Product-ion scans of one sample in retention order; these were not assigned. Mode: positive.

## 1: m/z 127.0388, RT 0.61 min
mz | Abundance
83.0484 | 3
84.9595 | 22
98.9840 | 14
102.9717 | 7
116.9728 | 3
117.0609 | 4
127.0390 | 100

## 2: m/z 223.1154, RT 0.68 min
mz | Abundance
118.0650 | 3
119.0724 | 10
120.0778 | 4
129.0692 | 2
130.0643 | 2
143.0734 | 3
158.0957 | 15
159.0993 | 4
176.1067 | 100
177.1094 | 12
223.1171 | 6

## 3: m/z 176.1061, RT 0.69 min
mz | Abundance
84.9597 | 6
105.0595 | 5
114.9776 | 7
118.0670 | 20
119.0736 | 15
126.9967 | 6
130.0449 | 6
130.0706 | 8
132.0774 | 5
133.0941 | 6
141.0101 | 5
143.0725 | 9
152.0440 | 7
158.0971 | 43
159.0464 | 9
166.0461 | 7
166.9904 | 8
176.1052 | 100

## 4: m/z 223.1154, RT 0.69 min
mz | Abundance
118.0668 | 3
119.0735 | 12
120.0804 | 4
143.0722 | 4
158.0968 | 15
176.1071 | 100
177.1107 | 8
223.1163 | 7

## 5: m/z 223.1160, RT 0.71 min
mz | Abundance
118.0640 | 5
119.0724 | 9
129.0694 | 3
131.0467 | 2
143.0709 | 3
158.0960 | 15
159.1037 | 3
176.1073 | 100
177.1096 | 10

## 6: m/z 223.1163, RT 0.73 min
mz | Abundance
118.0654 | 4
119.0732 | 10
120.0794 | 2
143.0738 | 4
158.0961 | 19
176.1063 | 100
177.1101 | 15
223.1154 | 5

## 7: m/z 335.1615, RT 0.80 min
mz | Abundance
123.0548 | 14
135.0690 | 10
140.0690 | 9
151.0665 | 10
154.9048 | 8
175.1158 | 8
181.0161 | 8
183.9219 | 8
192.0685 | 9
192.1015 | 100
193.1055 | 14
203.1106 | 10
215.1083 | 13
217.0809 | 10
221.2062 | 12
254.0437 | 8
281.1956 | 9
335.1621 | 47

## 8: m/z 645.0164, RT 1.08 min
mz | Abundance
169.0478 | 76
195.0926 | 76
199.1104 | 50
203.0510 | 53
211.0469 | 100
296.8788 | 61
301.0966 | 74
377.0414 | 68
453.0583 | 47
456.5213 | 74
461.3301 | 68
463.8266 | 61
505.9181 | 84
508.8136 | 55
514.2629 | 71
552.9771 | 42
579.3604 | 53
626.5635 | 89

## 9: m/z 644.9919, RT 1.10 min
mz | Abundance
127.0348 | 94
256.1284 | 76
318.0610 | 82
330.1618 | 71
379.2027 | 71
423.4981 | 71
429.1424 | 82
446.1933 | 100
540.7819 | 65
542.5175 | 94
550.8726 | 76
560.0777 | 91
561.1485 | 76
568.3556 | 65
587.2130 | 65
641.0010 | 76
641.2801 | 71
642.0127 | 82

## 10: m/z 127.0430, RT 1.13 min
mz | Abundance
84.9601 | 38
86.9546 | 7
97.9923 | 5
98.9751 | 6
102.9646 | 7
109.0280 | 29
110.0599 | 6
120.9719 | 7
127.0401 | 100

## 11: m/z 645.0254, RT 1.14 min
mz | Abundance
276.9859 | 77
318.9843 | 57
350.9706 | 100
351.9476 | 51
360.4019 | 79
370.4326 | 57
395.4777 | 60
442.9037 | 55
461.8636 | 51
473.9633 | 87
476.0119 | 66
529.3353 | 60
529.5502 | 60
546.7484 | 51
549.0665 | 53
553.5161 | 51
561.9964 | 55
610.2831 | 55

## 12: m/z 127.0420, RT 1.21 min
mz | Abundance
81.0350 | 3
82.0671 | 4
84.9605 | 31
85.0509 | 4
102.9675 | 14
104.9729 | 3
109.0276 | 10
112.9767 | 4
115.0272 | 4
120.9828 | 11
127.0386 | 100

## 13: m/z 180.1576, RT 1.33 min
mz | Abundance
84.9608 | 47
90.8600 | 36
109.0210 | 25
109.0770 | 100
126.0589 | 25
134.9511 | 41
134.9810 | 44
139.9700 | 30
153.1373 | 25
171.0055 | 45
174.9890 | 36
176.9808 | 30
178.0690 | 47
180.1600 | 94

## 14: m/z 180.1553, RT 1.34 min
mz | Abundance
106.9691 | 8
109.0745 | 36
111.9662 | 7
117.0666 | 9
121.0694 | 12
123.0415 | 8
126.9651 | 9
132.9320 | 10
139.9641 | 8
158.0011 | 11
160.0176 | 15
162.0924 | 21
180.1561 | 100

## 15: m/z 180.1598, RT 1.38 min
mz | Abundance
109.0452 | 19
109.0773 | 100
120.0498 | 19
134.9440 | 38
136.1221 | 18
153.0518 | 12
162.0952 | 14
176.9761 | 19
180.1603 | 61

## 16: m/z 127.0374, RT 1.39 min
mz | Abundance
84.0454 | 6
84.9595 | 28
99.0894 | 6
102.9689 | 5
110.0616 | 6
116.9928 | 5
121.0008 | 4
127.0401 | 100

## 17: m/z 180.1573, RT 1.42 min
mz | Abundance
109.0551 | 16
109.0768 | 100
110.0853 | 30
123.0939 | 16
137.0214 | 14
137.0926 | 17
139.9821 | 12
150.0015 | 31
152.9541 | 23
155.9692 | 16
159.0371 | 23
173.0117 | 17
175.9839 | 20

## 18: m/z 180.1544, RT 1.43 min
mz | Abundance
95.0503 | 6
105.0340 | 21
106.0375 | 7
109.0284 | 19
109.0749 | 22
125.9603 | 8
127.0006 | 8
127.0416 | 6
129.9810 | 11
150.0066 | 10
150.9776 | 9
152.9550 | 9
157.9742 | 6
168.0850 | 11
169.0399 | 8
173.0117 | 7
176.9753 | 9
180.1570 | 100

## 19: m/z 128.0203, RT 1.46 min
mz | Abundance
83.0536 | 57
99.0027 | 67
101.0637 | 70
125.0252 | 100

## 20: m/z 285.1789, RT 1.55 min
mz | Abundance
97.1012 | 6
122.0946 | 7
124.0782 | 6
126.0566 | 7
142.1217 | 100
143.1251 | 16
144.0595 | 6
162.9977 | 7
221.1419 | 5
222.9898 | 8
225.0302 | 6
231.1739 | 7
251.0549 | 8
256.9791 | 5
262.9495 | 5
263.9546 | 6
283.0341 | 7
283.2224 | 6

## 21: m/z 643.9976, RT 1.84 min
mz | Abundance
123.0472 | 46
145.0498 | 48
149.0250 | 50
217.0396 | 79
217.9646 | 42
247.9057 | 50
369.9583 | 46
372.8972 | 46
383.9797 | 44
391.1468 | 46
405.1953 | 46
443.0023 | 69
501.5667 | 50
523.0706 | 63
538.9726 | 69
558.4426 | 58
561.5483 | 63
594.9583 | 100

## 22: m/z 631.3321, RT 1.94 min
mz | Abundance
148.0606 | 12
187.1102 | 28
201.1241 | 13
245.1130 | 100
246.1221 | 18
286.1721 | 22
346.1625 | 19
369.2215 | 6
381.8747 | 6
387.2255 | 18
388.2286 | 9
395.0708 | 7
395.7027 | 6
451.2052 | 6
456.9279 | 6
502.1792 | 9
568.1388 | 6
631.3365 | 75

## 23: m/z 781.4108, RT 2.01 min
mz | Abundance
149.0399 | 8
181.0959 | 12
187.1059 | 30
199.1054 | 7
209.0946 | 9
259.1466 | 10
270.1500 | 7
339.2032 | 9
355.1930 | 15
367.1950 | 9
533.4466 | 7
553.2939 | 14
556.4372 | 7
559.9429 | 8
592.7281 | 13
644.0266 | 7
697.9288 | 7
781.4095 | 100

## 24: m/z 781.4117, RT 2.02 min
mz | Abundance
138.0555 | 7
169.0991 | 8
187.1085 | 47
188.1099 | 12
199.1059 | 8
201.1260 | 7
304.9936 | 7
326.1730 | 7
349.1998 | 9
355.1963 | 33
488.8615 | 8
553.2953 | 12
577.6565 | 7
646.2589 | 6
674.3594 | 7
695.1622 | 8
696.1080 | 7
781.4126 | 100

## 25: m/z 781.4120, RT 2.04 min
mz | Abundance
187.1052 | 45
188.0896 | 7
199.1054 | 16
201.1211 | 19
309.0409 | 9
355.1489 | 8
355.1992 | 36
356.1219 | 11
367.1971 | 17
384.3496 | 10
427.2173 | 12
456.2592 | 13
477.7690 | 10
616.8643 | 9
622.0405 | 9
649.9432 | 11
710.3015 | 9
781.4101 | 100

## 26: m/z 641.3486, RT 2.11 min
mz | Abundance
199.1260 | 18
199.1432 | 27
237.1169 | 47
288.9789 | 21
314.1751 | 29
402.9855 | 22
404.9076 | 25
417.0899 | 25
435.9937 | 19
436.0213 | 19
482.3849 | 19
543.7379 | 22
551.6166 | 19
558.9962 | 20
622.0289 | 23
624.0346 | 21
639.3303 | 19
641.3552 | 100

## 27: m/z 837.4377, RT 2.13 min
mz | Abundance
85.0337 | 13
128.1093 | 18
138.0523 | 20
187.1104 | 20
257.1511 | 24
285.1431 | 28
323.1913 | 14
355.1901 | 23
367.2021 | 19
407.1987 | 15
483.2455 | 14
526.6371 | 16
553.2916 | 43
554.2990 | 13
698.7243 | 14
746.8950 | 14
757.1792 | 21
837.4282 | 100

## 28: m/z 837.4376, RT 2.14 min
mz | Abundance
128.1062 | 11
181.0972 | 11
187.1095 | 27
206.0439 | 7
285.1447 | 18
286.1501 | 8
339.1893 | 8
355.1973 | 23
367.1938 | 17
455.2479 | 9
456.2441 | 13
510.2887 | 7
512.3132 | 8
553.2999 | 37
589.1293 | 8
656.3616 | 8
819.4300 | 8
837.4405 | 100

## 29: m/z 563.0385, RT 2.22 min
mz | Abundance
170.9979 | 8
213.1214 | 8
267.1351 | 10
274.0958 | 12
293.0118 | 100
294.0205 | 25
338.0619 | 8
363.0091 | 16
428.7151 | 7
436.7614 | 10
463.7473 | 7
468.1742 | 7
475.9770 | 8
500.9152 | 8
503.9571 | 10
525.3058 | 8
533.1319 | 10
538.0090 | 7

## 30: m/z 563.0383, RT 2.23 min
mz | Abundance
156.0144 | 23
178.0206 | 10
204.0856 | 20
273.0255 | 13
292.9525 | 8
293.0136 | 100
293.1409 | 9
294.0154 | 30
295.0115 | 18
311.0222 | 9
345.0008 | 8
346.0175 | 7
349.9877 | 9
363.0073 | 11
364.1585 | 8
438.1497 | 8
444.2632 | 10
533.4910 | 10

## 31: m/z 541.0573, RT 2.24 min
mz | Abundance
156.0123 | 28
178.1278 | 3
224.0132 | 3
234.0285 | 4
262.9127 | 3
271.0317 | 100
272.0329 | 14
273.0255 | 5
296.0884 | 3
316.1321 | 3
338.0934 | 3
363.0049 | 4
364.8249 | 3
370.0195 | 4
446.7248 | 3
447.6736 | 3
501.2556 | 4
538.3174 | 3

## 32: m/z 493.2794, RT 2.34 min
mz | Abundance
86.9568 | 12
91.0419 | 12
129.1390 | 13
147.0448 | 33
165.0748 | 14
204.1079 | 14
214.1963 | 18
244.9706 | 12
283.1444 | 11
319.9839 | 12
334.9376 | 13
353.1077 | 11
375.2540 | 24
382.9353 | 12
389.0821 | 13
451.3499 | 18
481.9771 | 13
493.2793 | 100

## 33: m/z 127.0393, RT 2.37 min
mz | Abundance
84.0467 | 6
84.9597 | 42
120.9888 | 6
127.0396 | 100

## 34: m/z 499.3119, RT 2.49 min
mz | Abundance
141.0745 | 11
142.1271 | 19
191.0477 | 10
203.0708 | 10
217.1189 | 100
218.1192 | 30
236.0556 | 10
237.0855 | 10
255.2016 | 14
283.2018 | 42
313.1549 | 9
332.7562 | 13
366.1636 | 10
404.6598 | 12
451.9046 | 10
462.0881 | 11
496.2108 | 9
496.2670 | 10

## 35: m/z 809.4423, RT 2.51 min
mz | Abundance
141.1017 | 5
155.1128 | 5
169.0969 | 13
173.0921 | 6
199.1074 | 12
201.1239 | 5
204.0920 | 9
215.1384 | 29
216.1384 | 6
339.1909 | 5
367.1971 | 11
383.2263 | 9
454.2132 | 5
581.3353 | 10
582.3303 | 5
595.3148 | 11
673.1879 | 6
809.4386 | 100

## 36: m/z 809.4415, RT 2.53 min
mz | Abundance
169.1013 | 7
171.1080 | 5
181.0960 | 5
199.1067 | 13
201.1199 | 4
204.0849 | 5
215.1379 | 48
216.1413 | 8
278.1502 | 8
367.1970 | 19
383.2284 | 14
480.2375 | 4
581.3196 | 10
582.3404 | 4
595.3041 | 8
595.3412 | 4
806.4043 | 5
809.4429 | 100

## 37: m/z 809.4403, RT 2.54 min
mz | Abundance
171.1102 | 5
181.0979 | 9
199.1083 | 10
201.1219 | 6
204.0884 | 7
215.1356 | 30
218.0658 | 4
266.1537 | 5
278.1537 | 6
367.1939 | 5
383.2259 | 15
417.1910 | 5
539.2985 | 4
581.3375 | 13
582.3358 | 5
595.2968 | 6
710.3644 | 5
809.4394 | 100

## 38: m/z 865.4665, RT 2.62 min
mz | Abundance
128.1082 | 14
171.1137 | 11
199.1043 | 16
204.0837 | 5
215.1390 | 35
216.1427 | 8
285.1440 | 31
286.1492 | 7
286.1820 | 6
349.1844 | 5
367.1966 | 16
383.2282 | 25
384.2412 | 6
465.2346 | 6
581.3290 | 17
582.3289 | 6
651.3368 | 12
865.4703 | 100

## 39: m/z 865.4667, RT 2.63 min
mz | Abundance
128.1064 | 18
171.1128 | 9
181.0918 | 6
199.1077 | 7
215.1400 | 51
257.1443 | 13
278.1474 | 7
285.1500 | 8
296.1743 | 5
366.1328 | 6
367.1996 | 12
383.2314 | 10
483.2478 | 8
484.2352 | 5
581.3267 | 21
582.3348 | 17
652.3212 | 6
865.4663 | 100

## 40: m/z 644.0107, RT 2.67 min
mz | Abundance
176.1116 | 7
213.1203 | 9
241.1364 | 7
330.1504 | 7
330.1821 | 9
402.6696 | 7
442.1967 | 8
478.2073 | 7
497.0506 | 7
509.6675 | 9
555.1223 | 8
569.7159 | 10
578.8183 | 7
595.3571 | 8
598.2759 | 8
622.4101 | 9
640.9342 | 8
644.0079 | 100

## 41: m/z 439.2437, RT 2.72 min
mz | Abundance
119.0501 | 13
129.1395 | 7
147.0440 | 100
148.0461 | 11
201.0552 | 10
204.1015 | 82
205.1040 | 16
221.1301 | 23
257.1898 | 7
265.0867 | 6
275.1763 | 38
292.2009 | 100
293.2043 | 17
294.2124 | 9
296.1020 | 6
360.1514 | 7
423.1606 | 11
439.2379 | 65

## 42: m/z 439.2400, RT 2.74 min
mz | Abundance
119.0509 | 9
147.0433 | 84
148.0472 | 7
201.0560 | 18
204.1037 | 65
205.1045 | 10
218.1204 | 8
221.1263 | 15
256.0606 | 8
274.1944 | 10
275.1754 | 28
292.2010 | 100
293.2074 | 22
323.0994 | 8
367.1679 | 7
386.0787 | 5
422.1589 | 6
439.2399 | 62

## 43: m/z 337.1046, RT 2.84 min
mz | Abundance
86.0961 | 3
111.0440 | 2
140.0970 | 2
165.7972 | 2
176.1053 | 2
183.1148 | 2
204.1081 | 2
210.0699 | 2
217.0488 | 2
224.0704 | 2
260.2117 | 2
261.1615 | 3
271.1300 | 2
275.0007 | 3
276.9286 | 2
313.0701 | 2
325.3075 | 2
337.1053 | 100

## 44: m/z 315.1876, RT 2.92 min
mz | Abundance
87.0918 | 11
105.0356 | 38
108.0553 | 9
125.0948 | 9
128.1046 | 9
130.0641 | 11
149.0274 | 13
149.0583 | 100
177.0550 | 10
190.9457 | 11
197.0245 | 9
201.0063 | 11
259.2065 | 12
295.1611 | 9
299.2582 | 10
313.1723 | 9
313.2327 | 11
315.1871 | 13

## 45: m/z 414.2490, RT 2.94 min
mz | Abundance
120.0642 | 18
121.0792 | 9
130.0639 | 9
142.1241 | 100
163.0397 | 12
168.0999 | 12
169.0762 | 9
255.2055 | 14
283.1996 | 13
287.0518 | 12
289.7002 | 10
293.1132 | 11
294.1798 | 17
295.1500 | 9
370.8903 | 18
394.1065 | 9
396.7368 | 12
406.2302 | 10

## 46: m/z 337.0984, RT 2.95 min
mz | Abundance
115.0395 | 38
120.0831 | 100
140.9926 | 45
148.0603 | 36
184.0466 | 45
209.0957 | 46
209.9804 | 45
212.0956 | 39
213.1087 | 36
215.0269 | 38
221.0443 | 48
224.0543 | 41
250.0217 | 45
276.0592 | 39
283.0981 | 66
296.1532 | 46
312.9391 | 43
328.6942 | 43

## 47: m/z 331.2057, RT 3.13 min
mz | Abundance
83.0220 | 5
123.0820 | 7
140.1045 | 6
149.0596 | 28
168.0760 | 6
179.0189 | 5
200.0943 | 5
208.1326 | 5
212.9360 | 6
241.9967 | 5
244.9767 | 7
255.1058 | 5
257.9384 | 5
261.9134 | 6
263.0624 | 5
289.8749 | 6
329.1890 | 6
331.2102 | 100

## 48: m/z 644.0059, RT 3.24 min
mz | Abundance
146.0674 | 14
198.0992 | 10
231.0406 | 17
250.0818 | 10
299.0731 | 15
357.4388 | 18
430.1257 | 13
451.1179 | 10
469.1979 | 13
496.5145 | 11
509.0804 | 12
516.9820 | 10
564.3595 | 12
585.0911 | 10
635.3118 | 13
639.8147 | 11
641.3751 | 10
644.0147 | 100

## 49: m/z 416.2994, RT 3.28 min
mz | Abundance
130.0451 | 8
185.0690 | 11
193.1346 | 8
194.0705 | 9
197.0131 | 11
243.0306 | 9
294.9185 | 8
314.1081 | 10
333.8943 | 8
347.9431 | 9
355.2248 | 9
364.7861 | 9
374.0731 | 11
377.0284 | 9
384.1219 | 10
386.1068 | 8
414.2824 | 14
416.3040 | 100

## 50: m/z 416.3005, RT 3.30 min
mz | Abundance
84.0459 | 7
85.0273 | 8
116.0036 | 9
123.1136 | 11
169.0895 | 8
172.9496 | 10
191.1757 | 8
196.8093 | 9
282.9934 | 9
344.8556 | 7
346.9675 | 8
359.0629 | 7
396.9603 | 7
402.1840 | 7
407.7415 | 10
407.8366 | 11
414.2894 | 25
416.3023 | 100

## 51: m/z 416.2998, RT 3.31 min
mz | Abundance
85.0332 | 6
100.0756 | 5
121.0538 | 5
135.1229 | 5
137.0974 | 5
144.1051 | 5
267.1683 | 5
310.1704 | 5
323.0837 | 6
332.2126 | 4
346.8513 | 5
351.2043 | 5
353.9546 | 5
368.9796 | 5
370.0617 | 6
413.6670 | 6
414.2760 | 15
416.2991 | 100

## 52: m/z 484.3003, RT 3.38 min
mz | Abundance
81.0323 | 12
156.0789 | 15
159.0134 | 13
159.0984 | 9
189.9413 | 12
197.0645 | 10
285.0723 | 9
315.1119 | 13
317.0234 | 9
350.9253 | 12
391.1869 | 14
409.2910 | 9
438.2911 | 10
450.1004 | 9
459.0750 | 11
461.1517 | 10
466.2901 | 15
484.3013 | 100

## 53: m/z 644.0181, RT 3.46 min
mz | Abundance
120.0792 | 11
184.1381 | 14
250.1853 | 8
253.9573 | 8
395.1235 | 8
405.1102 | 10
438.1060 | 10
439.8323 | 8
477.1749 | 9
499.5589 | 11
502.1811 | 10
515.1486 | 10
516.6934 | 9
527.0345 | 8
533.7453 | 13
603.0430 | 8
641.6937 | 8
644.0105 | 100

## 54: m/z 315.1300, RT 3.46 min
mz | Abundance
127.0179 | 7
127.1130 | 6
133.0514 | 5
149.0602 | 100
150.0644 | 16
155.9739 | 6
185.1114 | 5
195.1041 | 5
214.9188 | 5
230.9739 | 7
241.9971 | 5
245.0741 | 8
245.9591 | 6
250.9329 | 8
264.0733 | 7
271.8668 | 7
295.2038 | 6
315.1294 | 8

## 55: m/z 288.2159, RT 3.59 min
mz | Abundance
85.0297 | 100
109.1000 | 75
110.0753 | 67
111.1168 | 96
127.1128 | 46
161.0148 | 58
172.9472 | 56
173.0930 | 54
197.0115 | 48
223.9954 | 83
229.1248 | 54
229.1493 | 85
243.0926 | 54
243.1620 | 52
245.0320 | 52
256.0883 | 60
260.0323 | 58
274.0455 | 67

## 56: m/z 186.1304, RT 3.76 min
mz | Abundance
84.9587 | 5
115.9988 | 6
126.0518 | 9
127.0938 | 6
128.9496 | 7
138.0539 | 6
143.9985 | 5
144.0775 | 7
145.1037 | 13
159.9841 | 5
163.0714 | 6
163.0916 | 9
163.1147 | 100
164.1094 | 8
178.0106 | 7
181.0149 | 11
181.1261 | 40
186.1294 | 18

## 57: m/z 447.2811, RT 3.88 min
mz | Abundance
120.0854 | 90
140.1011 | 95
144.9951 | 67
165.0622 | 69
177.0531 | 69
192.1080 | 98
197.0552 | 57
202.9555 | 62
212.7753 | 95
234.8657 | 60
250.9742 | 100
258.1500 | 60
287.1394 | 62
288.1557 | 69
294.1094 | 62
305.2141 | 67
415.0628 | 69
423.1290 | 62

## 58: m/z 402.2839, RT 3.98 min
mz | Abundance
137.1344 | 13
144.1021 | 7
155.1505 | 9
169.0135 | 7
214.1401 | 11
240.9951 | 8
242.1595 | 8
272.1153 | 8
309.0190 | 9
312.9436 | 7
321.9012 | 7
325.0998 | 8
341.1603 | 7
343.0877 | 8
351.0971 | 9
368.1161 | 9
400.2705 | 13
402.2838 | 100

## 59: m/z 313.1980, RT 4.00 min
mz | Abundance
86.0328 | 9
140.9712 | 10
144.9811 | 8
149.0618 | 56
153.1298 | 9
157.0426 | 10
158.9327 | 8
161.1302 | 7
177.0031 | 9
225.9061 | 11
230.9711 | 11
233.1344 | 13
255.1573 | 15
268.9040 | 8
271.9169 | 8
291.1563 | 8
293.1500 | 10
313.1996 | 100

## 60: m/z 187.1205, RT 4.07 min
mz | Abundance
84.9608 | 10
93.0363 | 6
95.0135 | 13
98.9754 | 8
117.9325 | 11
136.0013 | 10
138.0562 | 9
141.1113 | 10
144.9846 | 9
158.9928 | 11
159.9729 | 12
162.0059 | 9
162.0450 | 7
165.1078 | 6
168.1408 | 8
175.0216 | 13
181.1279 | 8
187.1189 | 100

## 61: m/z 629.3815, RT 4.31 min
mz | Abundance
147.1156 | 14
201.1649 | 20
226.0536 | 11
227.1784 | 13
255.2055 | 14
300.2843 | 14
381.3178 | 53
382.3244 | 25
399.3214 | 100
400.3395 | 19
417.3380 | 44
447.0957 | 12
452.1065 | 14
475.1534 | 12
557.3584 | 11
575.3484 | 14
576.3608 | 12
593.3644 | 22

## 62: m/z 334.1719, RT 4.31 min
mz | Abundance
149.0543 | 73
150.0795 | 54
159.1160 | 100
175.1331 | 58
178.0660 | 52
184.0822 | 85
219.1246 | 56
237.1500 | 79
245.0018 | 54
246.8405 | 58
247.1623 | 81
249.0983 | 54
253.0718 | 54
271.1667 | 54
279.0365 | 67
307.1655 | 62
313.1270 | 67
332.3885 | 54

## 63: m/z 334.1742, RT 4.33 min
mz | Abundance
74.9742 | 50
95.0824 | 42
134.8830 | 44
143.0120 | 50
145.9930 | 42
149.0601 | 100
210.9538 | 53
211.1007 | 50
246.0248 | 61
254.0194 | 44
254.9793 | 37
255.1540 | 42
275.1498 | 44
286.1597 | 45
294.9194 | 56
299.1222 | 45
317.2079 | 42
334.1702 | 53

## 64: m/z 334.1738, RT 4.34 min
mz | Abundance
85.1035 | 30
105.0707 | 29
128.9925 | 29
131.0872 | 27
149.0618 | 100
211.0614 | 37
219.0051 | 24
229.9713 | 36
237.1501 | 41
256.9687 | 26
258.1544 | 32
261.9238 | 30
272.9202 | 41
306.2191 | 27
325.1724 | 53
325.6644 | 53
331.1587 | 35
334.1729 | 29

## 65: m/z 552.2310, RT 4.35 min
mz | Abundance
172.9510 | 15
201.1736 | 14
210.1342 | 16
251.0933 | 13
339.1143 | 11
395.2224 | 14
396.2258 | 12
413.2346 | 82
414.2421 | 43
431.2504 | 62
432.2335 | 19
449.2539 | 12
493.1887 | 43
511.2017 | 38
512.2172 | 12
529.2171 | 100
530.2201 | 33
531.2156 | 12

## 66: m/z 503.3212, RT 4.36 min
mz | Abundance
113.0388 | 8
128.0459 | 7
185.1473 | 9
205.9847 | 8
227.1281 | 11
241.1244 | 7
297.1335 | 9
312.0203 | 8
337.6868 | 9
339.0616 | 8
368.0762 | 9
391.3921 | 11
403.7282 | 11
459.1192 | 9
465.0375 | 11
465.2556 | 7
479.3474 | 11
503.3191 | 100

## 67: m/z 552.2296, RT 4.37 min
mz | Abundance
239.1714 | 13
395.2295 | 39
396.2262 | 19
413.2375 | 85
414.2452 | 17
431.2460 | 40
449.2579 | 10
489.8333 | 8
493.1917 | 33
494.1874 | 8
511.2056 | 73
512.1232 | 8
512.2136 | 20
529.2160 | 100
530.2126 | 42
531.2154 | 31
532.2021 | 8
549.3450 | 11

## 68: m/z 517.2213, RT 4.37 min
mz | Abundance
142.9385 | 100
160.9535 | 11
209.1270 | 9
213.9580 | 9
218.1991 | 11
223.1028 | 12
243.2152 | 12
300.1360 | 9
380.1585 | 13
391.1788 | 9
395.3157 | 9
399.3338 | 10
429.9905 | 11
459.6697 | 9
475.0523 | 9
480.2786 | 10
483.5647 | 9
517.2203 | 48

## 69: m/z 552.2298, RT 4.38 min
mz | Abundance
299.1364 | 4
349.1630 | 5
395.2302 | 6
413.2395 | 46
414.2406 | 16
431.2465 | 27
432.2415 | 9
449.2585 | 6
493.1921 | 17
511.2075 | 21
512.2089 | 5
513.2011 | 8
529.1590 | 13
529.2155 | 100
530.2171 | 16
531.2143 | 14
532.2105 | 5
549.3765 | 4

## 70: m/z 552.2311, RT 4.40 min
mz | Abundance
273.0048 | 7
303.1499 | 7
393.2027 | 7
395.2238 | 35
413.2355 | 51
414.2423 | 17
415.2465 | 6
431.2484 | 22
449.2538 | 12
493.1934 | 20
494.1997 | 10
511.2003 | 45
512.2048 | 17
513.1989 | 8
529.1668 | 17
529.2138 | 100
530.2225 | 18
531.2126 | 15

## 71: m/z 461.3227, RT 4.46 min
mz | Abundance
130.0462 | 8
171.1141 | 8
184.1298 | 7
189.0893 | 9
206.0649 | 8
206.9445 | 12
210.1280 | 8
227.1245 | 10
302.9049 | 9
314.1031 | 10
316.1747 | 14
320.7463 | 11
323.1352 | 9
377.0851 | 11
408.1835 | 8
436.9189 | 11
448.1202 | 9
461.3198 | 100

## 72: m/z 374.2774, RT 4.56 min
mz | Abundance
145.1012 | 5
159.1163 | 6
173.1321 | 3
185.1325 | 4
199.1481 | 6
213.1640 | 6
227.1786 | 4
239.1792 | 9
245.1539 | 8
247.1685 | 3
254.2019 | 5
273.1838 | 3
319.2411 | 3
337.2536 | 5
355.2628 | 100
356.2664 | 29
357.2707 | 3
374.2762 | 9

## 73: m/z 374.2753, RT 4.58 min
mz | Abundance
119.0848 | 4
133.0989 | 4
145.1008 | 4
147.1176 | 4
159.1165 | 8
161.1303 | 3
183.1173 | 5
199.1504 | 3
213.1663 | 5
227.1795 | 6
239.1816 | 9
245.1531 | 7
254.2028 | 6
273.1839 | 4
337.2521 | 6
355.2631 | 100
356.2666 | 28
374.2788 | 10

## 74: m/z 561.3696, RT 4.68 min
mz | Abundance
142.9362 | 40
145.0326 | 42
187.1481 | 42
228.1472 | 42
236.9351 | 48
262.1295 | 52
277.1815 | 40
337.1173 | 40
367.3370 | 100
385.3648 | 60
431.1840 | 42
479.1777 | 52
488.0195 | 40
521.2756 | 48
527.2794 | 45
535.1680 | 68
549.6783 | 53
550.6467 | 61

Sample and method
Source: Homo sapiens
Mass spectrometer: impact
Run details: time: day 0; extract: ethanol-water (9:1); clinical group: healthy; material: feces; method: C18 reverse phase, ESI positive, Maxis Impact HD
Dataset: Malawi Legume Study
MassIVE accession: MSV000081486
